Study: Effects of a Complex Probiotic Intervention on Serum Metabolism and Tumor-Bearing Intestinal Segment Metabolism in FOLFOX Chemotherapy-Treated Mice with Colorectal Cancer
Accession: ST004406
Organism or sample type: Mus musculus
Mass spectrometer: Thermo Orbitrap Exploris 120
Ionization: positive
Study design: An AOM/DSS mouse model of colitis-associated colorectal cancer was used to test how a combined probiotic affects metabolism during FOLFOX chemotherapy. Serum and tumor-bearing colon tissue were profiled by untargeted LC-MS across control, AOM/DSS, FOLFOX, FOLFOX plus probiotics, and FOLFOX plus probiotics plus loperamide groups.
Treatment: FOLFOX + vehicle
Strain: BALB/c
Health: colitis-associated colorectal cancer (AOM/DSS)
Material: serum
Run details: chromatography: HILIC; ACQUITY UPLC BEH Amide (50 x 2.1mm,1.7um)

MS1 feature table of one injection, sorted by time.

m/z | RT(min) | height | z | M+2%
717.592 | 0.46 | 6.4e5 | - | -
126.074 | 0.46 | 5.3e5 | - | -
431.315 | 0.46 | 4.1e5 | - | -
193.122 | 0.46 | 3.9e5 | - | -
801.681 | 0.46 | 3.8e5 | - | -
755.610 | 0.46 | 3.7e5 | - | -
331.155 | 0.46 | 3.6e5 | - | -
90.186 | 0.46 | 3.5e5 | - | -
78.399 | 0.46 | 3.3e5 | - | -
90.521 | 0.46 | 3.2e5 | - | -
135.080 | 0.48 | 3.2e6 | - | -
102.128 | 0.48 | 2.9e6 | - | -
785.654 | 0.48 | 2.5e6 | - | -
306.264 | 0.48 | 2.4e6 | - | -
316.175 | 0.48 | 2.1e6 | - | -
283.175 | 0.48 | 2.0e6 | - | -
300.202 | 0.48 | 1.9e6 | - | -
279.232 | 0.48 | 9.6e5 | - | -
337.235 | 0.48 | 8.4e5 | - | -
129.055 | 0.48 | 7.3e5 | - | -
90.410 | 0.48 | 7.1e5 | - | -
786.525 | 0.48 | 6.8e5 | - | -
451.164 | 0.48 | 5.8e5 | - | -
147.065 | 0.48 | 5.5e5 | - | -
297.242 | 0.48 | 4.4e5 | - | -
756.596 | 0.48 | 3.7e5 | - | -
375.214 | 0.48 | 3.7e5 | - | -
759.484 | 0.48 | 2.6e5 | - | -
836.668 | 0.48 | 2.3e5 | - | -
729.591 | 0.49 | 2.8e6 | 1 | -
245.059 | 0.49 | 1.9e6 | - | -
409.331 | 0.49 | 1.5e6 | - | -
86.953 | 0.49 | 1.5e6 | - | -
398.290 | 0.49 | 1.0e6 | - | -
280.263 | 0.49 | 9.4e5 | - | -
370.259 | 0.49 | 6.6e5 | - | -
454.389 | 0.49 | 6.0e5 | - | -
759.627 | 0.49 | 3.3e5 | - | -
81.290 | 0.49 | 3.0e5 | - | -
784.636 | 0.49 | 2.9e5 | - | -
